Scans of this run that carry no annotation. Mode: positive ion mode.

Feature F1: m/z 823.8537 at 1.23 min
# m/z	abundance (%)
172.9727	13
284.9393	3
392.8962	10
394.8935	3
394.9188	10
806.7831	15
806.8085	52
806.8385	100
806.8731	20
823.8496	53

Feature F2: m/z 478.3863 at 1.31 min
# m/z	abundance (%)
88.1134	55
253.9366	19
357.9947	12
358.0093	35
478.3933	100

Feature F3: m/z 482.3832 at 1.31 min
# m/z	abundance (%)
100.1134	74
184.0796	100
283.1769	18
328.2965	19
383.3343	62

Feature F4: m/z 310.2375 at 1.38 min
# m/z	abundance (%)
88.1137	15
101.0578	8
107.0532	13
117.0176	10
149.0584	19
293.1754	37
310.2328	100

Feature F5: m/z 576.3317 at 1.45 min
# m/z	abundance (%)
88.1141	24
349.8859	1
351.8993	1
432.9374	3
559.3805	8
559.3915	1
559.4074	1
576.3323	100

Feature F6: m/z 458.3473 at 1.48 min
# m/z	abundance (%)
88.1202	5
121.0666	12
133.0873	3
247.2077	6
291.2199	2
291.9779	9
315.1741	26
441.3240	43
458.3505	100

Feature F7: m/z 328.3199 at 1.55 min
# m/z	abundance (%)
73.0316	6
88.1157	8
89.0621	6
98.9845	19
133.0851	17
153.0634	6
174.9940	11
175.9951	9
177.1142	6
223.9512	6
251.0009	19
283.1795	48
311.1756	32
328.3183	100

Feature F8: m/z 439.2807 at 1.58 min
# m/z	abundance (%)
88.1091	8
154.9354	11
169.0224	11
214.9540	100
240.9108	13
256.8867	57
256.9613	9
272.9450	9
274.9070	42
296.9581	24
318.8998	15
318.9976	20
327.2907	51
378.9611	6

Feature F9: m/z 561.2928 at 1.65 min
# m/z	abundance (%)
59.0623	9
59.0724	3
380.8843	4
396.9003	3
423.0866	7
438.9488	4
440.9205	4
440.9793	19
441.0953	11
499.2165	15
500.9683	6
501.0925	35
543.2398	3
561.2953	100

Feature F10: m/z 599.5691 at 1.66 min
# m/z	abundance (%)
97.0788	2
300.2908	100
599.5729	68

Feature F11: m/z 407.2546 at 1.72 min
# m/z	abundance (%)
155.0165	13
198.9547	19
214.9608	30
222.8806	20
227.9067	10
240.8935	16
284.9145	97
284.9645	11
286.9157	100
286.9766	29
302.9151	12
324.1907	12
346.9663	94
347.0989	6

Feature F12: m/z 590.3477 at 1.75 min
# m/z	abundance (%)
88.1133	19
146.9836	1
347.8579	2
469.9485	4
473.2589	8
473.2819	3
486.1898	2
530.1658	8
532.3301	12
532.3424	10
590.3457	100

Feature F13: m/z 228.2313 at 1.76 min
# m/z	abundance (%)
70.0640	1
127.0853	4
127.9531	2
149.0549	5
169.9706	9
186.0885	2
186.9966	6
193.1623	3
209.9694	5
228.2303	100

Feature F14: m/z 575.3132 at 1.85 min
# m/z	abundance (%)
59.0614	16
59.0669	3
350.8803	8
532.3363	13
575.3071	100

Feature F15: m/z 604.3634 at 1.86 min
# m/z	abundance (%)
88.1122	12
126.0922	4
240.2651	4
490.2439	3
492.2390	5
604.3625	100

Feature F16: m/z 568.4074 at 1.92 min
# m/z	abundance (%)
104.1075	2
184.0733	14
492.3445	6
510.3558	100
568.4079	14

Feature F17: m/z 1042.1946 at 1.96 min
# m/z	abundance (%)
104.1075	3
473.2626	41
532.3371	100
533.3398	9
1042.1846	23

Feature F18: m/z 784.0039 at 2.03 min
# m/z	abundance (%)
104.1076	4
492.3456	3
524.3621	2
529.3252	12
532.3641	1
784.0036	100

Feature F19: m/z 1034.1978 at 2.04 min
# m/z	abundance (%)
104.1055	1
457.2834	9
473.2668	40
532.3257	28
532.3475	16
533.3326	12
1025.6942	58
1025.7252	27
1026.6902	19
1026.7532	7
1034.1989	100

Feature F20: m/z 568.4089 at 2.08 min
# m/z	abundance (%)
104.1086	2
184.0735	34
492.3427	7
510.3560	100
568.4055	15

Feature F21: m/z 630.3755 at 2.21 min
# m/z	abundance (%)
100.1121	8
119.0877	6
397.1962	3
509.1461	3
509.8039	2
518.9960	3
527.2017	7
531.2612	3
531.2764	11
532.3316	10
570.1865	3
586.1744	4
595.1048	3
630.3777	100

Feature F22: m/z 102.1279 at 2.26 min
# m/z	abundance (%)
58.0669	1
60.0472	40
60.0838	20
102.1298	100

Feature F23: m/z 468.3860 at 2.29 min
# m/z	abundance (%)
133.0848	5
177.1177	9
283.1664	8
283.1803	41
451.3538	22
468.3830	100

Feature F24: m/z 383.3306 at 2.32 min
# m/z	abundance (%)
88.1129	7
130.9335	17
158.9232	8
174.9395	10
200.9334	7
218.9509	23
256.9999	7
262.9349	14
277.0293	6
322.9915	50
323.0963	6
323.2272	24
339.0060	15
383.3311	100

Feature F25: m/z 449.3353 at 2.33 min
# m/z	abundance (%)
59.0687	16
238.9500	16
285.0026	12
328.8579	25
449.3376	100

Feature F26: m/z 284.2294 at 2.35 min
# m/z	abundance (%)
88.1174	3
89.0623	18
112.9208	12
133.0843	7
138.9672	7
239.1527	100
251.9074	9
267.1352	19
267.1469	30
267.1595	14
284.2253	16

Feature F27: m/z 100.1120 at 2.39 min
# m/z	abundance (%)
53.0407	3
55.0572	100
83.0874	66
100.1138	77

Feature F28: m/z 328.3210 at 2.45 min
# m/z	abundance (%)
73.0307	5
89.0583	9
98.9831	5
100.0757	10
174.9919	4
223.9508	5
251.9976	3
252.0111	2
283.1716	16
310.3029	5
311.1717	24
328.3229	100

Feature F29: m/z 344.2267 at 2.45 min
# m/z	abundance (%)
98.9853	57
128.9506	5
152.0614	3
153.0708	3
168.0540	7
174.9935	34
233.0402	8
250.9980	28
251.0463	2
327.0097	100
327.0807	94
327.1129	2

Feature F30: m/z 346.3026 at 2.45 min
# m/z	abundance (%)
98.9847	54
174.9949	34
176.9901	9
251.0068	14
252.9971	28
285.9465	3
329.0064	100
346.2996	6

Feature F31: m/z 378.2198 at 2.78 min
# m/z	abundance (%)
98.9752	2
182.0997	12
255.9904	10
256.9662	5
256.9827	2
257.9651	17
279.1025	4
363.1925	6
378.2192	100

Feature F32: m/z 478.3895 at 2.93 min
# m/z	abundance (%)
88.1133	48
478.3901	100

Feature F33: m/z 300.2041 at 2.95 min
# m/z	abundance (%)
88.1163	13
89.0604	23
141.1046	5
149.0248	8
154.9327	26
177.1062	8
180.9753	62
186.9958	17
214.9482	18
283.1230	14
283.1734	100
283.1923	41
283.2228	7
300.2044	71

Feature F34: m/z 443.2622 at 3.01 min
# m/z	abundance (%)
172.9395	2
218.9083	1
309.1902	2
309.2129	24
322.8831	3
338.9299	5
339.0016	11
339.0295	4
383.0093	4
383.2494	24
443.2666	100

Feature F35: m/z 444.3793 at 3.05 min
# m/z	abundance (%)
59.0637	8
100.1129	10
100.1267	2
121.0641	6
133.0905	3
165.0914	6
177.1140	3
309.2093	14
310.2156	39
315.1854	27
384.2536	6
427.3049	100
427.3562	6
444.3836	50

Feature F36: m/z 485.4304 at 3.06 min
# m/z	abundance (%)
83.0904	18
100.1110	84
100.1184	13
172.9824	34
215.0281	19
309.2128	11
367.2833	25
449.2668	14
465.2502	14
485.4247	100
485.4338	86

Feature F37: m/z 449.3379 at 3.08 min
# m/z	abundance (%)
59.0625	19
104.9923	5
315.2345	13
367.2791	100
375.2478	12
389.2571	29
449.3364	72

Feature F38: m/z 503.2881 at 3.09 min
# m/z	abundance (%)
309.2117	34
383.2480	15
443.2682	100
503.2834	6

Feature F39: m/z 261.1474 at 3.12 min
# m/z	abundance (%)
98.9793	100
99.9786	38
139.9999	11
140.9647	17
141.0347	51
159.0345	54
160.0051	12
160.0344	36
180.9777	6
201.0598	81

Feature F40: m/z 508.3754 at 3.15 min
# m/z	abundance (%)
88.1123	34
311.2211	2
335.1222	1
448.2574	13
448.2821	3
508.3762	100

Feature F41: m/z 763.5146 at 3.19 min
# m/z	abundance (%)
309.2114	37
401.2619	9
419.2299	12
635.4683	14
635.5199	18
653.5018	7
653.5240	16
690.4590	14
727.5093	3
727.5414	53
763.5174	100

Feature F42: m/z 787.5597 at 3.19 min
# m/z	abundance (%)
309.2098	22
367.2819	5
383.2455	10
401.2568	6
443.2637	100
635.4807	9
653.5015	5
727.5419	37
787.5634	92

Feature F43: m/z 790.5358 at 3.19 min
# m/z	abundance (%)
309.2120	23
383.2386	5
445.2756	4
446.2387	61
556.3927	1
635.4772	6
653.4891	6
727.5322	6
790.5402	100

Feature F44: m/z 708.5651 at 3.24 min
# m/z	abundance (%)
184.0679	35
317.1944	100
648.2101	65
691.4679	17

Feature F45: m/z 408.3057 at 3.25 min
# m/z	abundance (%)
149.0235	61
167.0327	22
221.1746	11
250.1716	3
279.1597	16
362.3024	6
391.2852	100
391.3177	6
408.3005	5

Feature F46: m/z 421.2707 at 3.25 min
# m/z	abundance (%)
88.1099	2
113.0014	18
169.0261	88
180.9724	3
198.9577	5
214.9496	2
256.9651	5
256.9977	10
272.9034	2
316.9397	3
338.9764	28
360.9344	4
361.0537	2
421.2726	100

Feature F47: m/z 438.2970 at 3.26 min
# m/z	abundance (%)
113.0012	12
169.0259	55
421.2701	100
438.3002	34

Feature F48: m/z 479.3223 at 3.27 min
# m/z	abundance (%)
59.0624	17
88.1151	12
89.1157	5
314.9077	1
358.9515	4
479.3262	100

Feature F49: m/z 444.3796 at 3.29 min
# m/z	abundance (%)
219.9034	15
315.1832	36
427.3064	100
442.8264	14

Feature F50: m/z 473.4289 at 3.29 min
# m/z	abundance (%)
88.1163	13
315.1740	50
316.1838	19
413.2634	100
428.3144	22

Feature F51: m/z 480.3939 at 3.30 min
# m/z	abundance (%)
59.0623	100
60.0651	28
88.1111	61
169.0205	14
207.0231	21
255.9893	23
281.0489	25

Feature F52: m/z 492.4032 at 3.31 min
# m/z	abundance (%)
60.0843	3
100.1096	2
101.1154	4
101.1208	2
102.1280	100
251.0359	8
307.1066	12
363.1760	33
419.2122	3
419.2348	22
433.2656	21
475.2880	12
475.3075	12

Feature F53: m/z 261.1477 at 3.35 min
# m/z	abundance (%)
96.9651	13
98.9774	100
99.9785	13
139.0043	11
139.9979	19
159.0300	16
160.0337	8
178.0627	9
182.9731	4
200.9866	9
201.0562	18
201.1014	18

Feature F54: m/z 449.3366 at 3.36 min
# m/z	abundance (%)
59.0633	35
284.9439	1
284.9983	3
328.9971	1
344.9364	1
449.3350	100

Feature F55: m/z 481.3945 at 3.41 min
# m/z	abundance (%)
88.1122	26
169.0268	38
198.9606	18
256.9984	29
298.8930	11
300.9824	11
300.9984	12
314.8716	11
316.9545	11
338.9814	12
420.9663	10
421.0936	10
421.2138	13
421.2748	100

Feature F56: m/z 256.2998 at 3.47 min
# m/z	abundance (%)
85.0386	3
89.0608	12
105.0342	10
113.9518	5
127.0857	6
133.0870	13
154.9769	15
163.0739	28
173.1280	3
177.1138	10
195.9529	11
196.0254	4
239.1461	81
256.3005	100

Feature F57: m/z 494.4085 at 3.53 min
# m/z	abundance (%)
60.0811	2
102.1280	38
103.1306	11
103.1372	5
365.1770	17
435.2406	9
477.1722	5
494.4113	100

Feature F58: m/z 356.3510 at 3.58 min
# m/z	abundance (%)
57.0727	5
73.0300	5
89.0613	5
100.0765	6
121.0650	21
133.0860	8
165.0913	20
227.1274	99
253.1447	7
283.1750	21
311.1705	11
338.3378	7
339.2532	14
356.3530	100

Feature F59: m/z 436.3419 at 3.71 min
# m/z	abundance (%)
71.0858	2
149.0224	27
167.0333	8
169.9125	3
213.9325	2
244.9310	2
261.1479	4
271.9769	10
279.1634	11
353.2140	4
376.0171	2
391.2833	53
419.3163	3
436.3412	100

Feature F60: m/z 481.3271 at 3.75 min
# m/z	abundance (%)
88.1114	51
89.1217	15
143.1493	13
169.0268	21
214.9939	24
257.0017	61
327.2892	78
338.9613	30
420.8423	44
420.9807	78
421.0009	22
421.2688	100
463.3276	70

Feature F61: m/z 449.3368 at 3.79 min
# m/z	abundance (%)
59.0624	34
387.0972	1
389.0338	2
449.3375	100

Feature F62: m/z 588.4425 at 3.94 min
# m/z	abundance (%)
201.1145	5
313.2369	100
571.4152	49
588.4391	82

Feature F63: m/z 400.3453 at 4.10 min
# m/z	abundance (%)
88.1133	47
89.0616	6
121.0651	13
133.0864	8
165.0902	14
177.1140	5
209.1149	6
233.1884	6
271.1534	100
327.2024	9
339.9688	8
355.1981	9
383.2790	99
400.3452	33

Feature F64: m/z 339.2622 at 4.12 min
# m/z	abundance (%)
98.9764	69
128.9482	14
158.8983	17
158.9953	100
159.0330	32
218.9221	22
219.0214	30
219.0551	27
219.0972	23
256.1562	13
256.9609	79
257.2686	21
278.9357	18
278.9774	20

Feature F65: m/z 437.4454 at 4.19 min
# m/z	abundance (%)
88.1128	16
149.0227	53
150.0262	33
167.0372	18
168.0401	8
256.9639	39
261.1500	11
279.1635	11
336.1964	8
338.3428	10
350.3401	8
377.0356	7
392.2889	100
437.4441	49

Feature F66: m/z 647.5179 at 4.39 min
# m/z	abundance (%)
128.9540	2
184.0725	25
239.1376	1
257.1007	37
647.5106	100

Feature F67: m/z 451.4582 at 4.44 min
# m/z	abundance (%)
59.0600	13
60.0688	10
60.0793	4
88.1100	28
114.0685	3
350.2074	23
368.1642	6
391.2599	100

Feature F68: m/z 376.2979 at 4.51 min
# m/z	abundance (%)
88.1121	12
211.9815	3
255.9618	4
256.9606	16
256.9767	13
293.1536	4
316.0074	15
376.2947	100

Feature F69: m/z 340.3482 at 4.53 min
# m/z	abundance (%)
57.0729	5
69.0757	7
73.0348	7
84.0887	3
88.1104	3
102.1242	6
211.0972	18
323.3269	13
340.3485	100

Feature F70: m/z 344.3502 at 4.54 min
# m/z	abundance (%)
98.9838	22
133.0830	6
153.0675	4
168.0620	3
174.9922	16
215.0215	3
228.0890	4
250.9993	19
251.0359	4
327.0078	42
327.0778	100
327.2009	16
327.2176	3
344.3489	54

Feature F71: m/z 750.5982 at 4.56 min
# m/z	abundance (%)
359.2255	2
413.2654	100
750.5975	20

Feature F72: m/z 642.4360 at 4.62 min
# m/z	abundance (%)
105.0743	4
221.2271	2
239.2402	14
239.2486	2
385.2952	31
487.3411	31
487.3585	4
501.3192	3
505.3482	97
517.8868	3
521.8935	3
582.2250	4
625.4119	53
642.4344	100

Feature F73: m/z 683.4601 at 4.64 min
# m/z	abundance (%)
59.0636	7
545.2679	2
545.2917	2
623.2587	4
623.2993	15
683.4640	100

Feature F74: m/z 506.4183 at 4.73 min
# m/z	abundance (%)
88.1137	34
116.1494	3
506.4212	100

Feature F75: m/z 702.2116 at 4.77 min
# m/z	abundance (%)
207.0295	5
223.0636	11
267.0021	9
281.0514	12
341.0184	20
341.0393	4
355.0707	44
371.1008	37
429.0882	24
445.1184	22
667.1666	5
667.1873	5
685.1772	3
702.2158	100

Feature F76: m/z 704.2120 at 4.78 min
# m/z	abundance (%)
297.1010	7
343.0148	11
355.0702	16
357.0593	9
371.1071	18
372.1012	14
373.0862	7
430.0859	16
431.0819	12
445.1149	14
447.1098	12
669.1699	9
669.1861	23
704.2130	100

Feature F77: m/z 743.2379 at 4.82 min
# m/z	abundance (%)
578.8947	100
621.0237	35

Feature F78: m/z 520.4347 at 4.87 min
# m/z	abundance (%)
60.0906	10
88.1121	13
102.1295	36
129.0957	4
223.0623	7
257.9721	8
266.9893	13
281.0603	10
355.0781	6
393.1963	12
413.2723	6
414.2758	10
460.1681	13
520.4352	100

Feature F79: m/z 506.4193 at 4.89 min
# m/z	abundance (%)
88.1130	29
116.1132	2
116.1421	2
506.4189	100

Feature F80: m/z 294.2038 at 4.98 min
# m/z	abundance (%)
113.9499	77
131.9609	66
156.0027	14
157.0493	28
161.0936	37
165.0595	19
174.0066	100
174.0223	14
203.1030	43
211.0930	13
221.1221	32
234.0618	61
277.1325	43
277.1687	32

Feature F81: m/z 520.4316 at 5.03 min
# m/z	abundance (%)
88.1146	38
102.1253	17
102.1306	5
129.1439	14
130.1638	14
223.0603	18
266.9933	5
323.2182	11
355.0637	17
371.1006	57
413.2563	36
414.2605	12
414.2804	15
503.3053	100

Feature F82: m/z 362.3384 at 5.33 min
# m/z	abundance (%)
100.1128	2
180.9786	3
240.9855	7
241.9879	28
345.2036	8
362.3354	100

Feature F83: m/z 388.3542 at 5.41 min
# m/z	abundance (%)
88.1104	19
88.1189	10
101.0596	4
129.0558	56
147.0647	9
259.1823	6
327.9089	13
328.0891	70
355.0561	7
371.2088	20
371.2234	39
371.3201	100
388.3600	80

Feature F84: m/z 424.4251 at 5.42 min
# m/z	abundance (%)
88.1112	4
88.1178	8
89.0584	8
133.0889	9
239.1487	100
407.3285	14
407.3422	24

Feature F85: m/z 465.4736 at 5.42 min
# m/z	abundance (%)
59.0632	6
74.0984	100
100.1119	15
149.0258	65
340.3522	56
405.3179	61

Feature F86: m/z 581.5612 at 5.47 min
# m/z	abundance (%)
252.2695	4
264.2691	48
443.3418	6
446.4321	21
464.4421	100
482.4551	57
581.5635	35

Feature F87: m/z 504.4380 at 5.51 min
# m/z	abundance (%)
504.2311	6
504.2961	22
504.3753	11
504.3944	39
504.4413	100

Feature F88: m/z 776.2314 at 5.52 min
# m/z	abundance (%)
223.0596	4
266.9956	11
281.0517	15
297.0819	5
341.0140	9
341.0269	4
355.0663	38
371.1024	43
429.0821	9
445.1208	28
503.1129	20
519.1422	4
741.1901	11
776.2306	100

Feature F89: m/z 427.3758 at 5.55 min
# m/z	abundance (%)
88.1175	5
100.1156	14
101.1155	11
102.1319	7
121.0991	14
185.1150	53
185.1240	45
255.1255	10
297.2463	17
315.1755	9
315.2494	6
323.0036	9
348.9854	12
427.3713	100

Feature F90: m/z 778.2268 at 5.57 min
# m/z	abundance (%)
281.0515	9
282.0533	3
341.0193	8
355.0709	25
356.0681	3
357.0689	14
445.1177	7
446.1048	10
505.1028	21
613.7730	5
718.2872	6
743.1815	6
743.6240	11
778.2353	100

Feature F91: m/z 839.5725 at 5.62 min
# m/z	abundance (%)
579.5342	100
822.5498	11
839.5754	18

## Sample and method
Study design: Study of how chronic exercise training and an acute exercise session affect metabolic risk factors and adipose tissue in overweight adults. Adipose tissue was sampled before and one hour after a 1 h exercise session. Pooled plasma, lipid standards and experiment pools serve as controls.
This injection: method: QTOF positive mode; run type: standard; material: lipid standards
Study: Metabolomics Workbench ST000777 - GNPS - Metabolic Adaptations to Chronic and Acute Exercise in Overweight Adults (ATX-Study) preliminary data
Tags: Metabolomics Workbench, ST000777, MS analysis
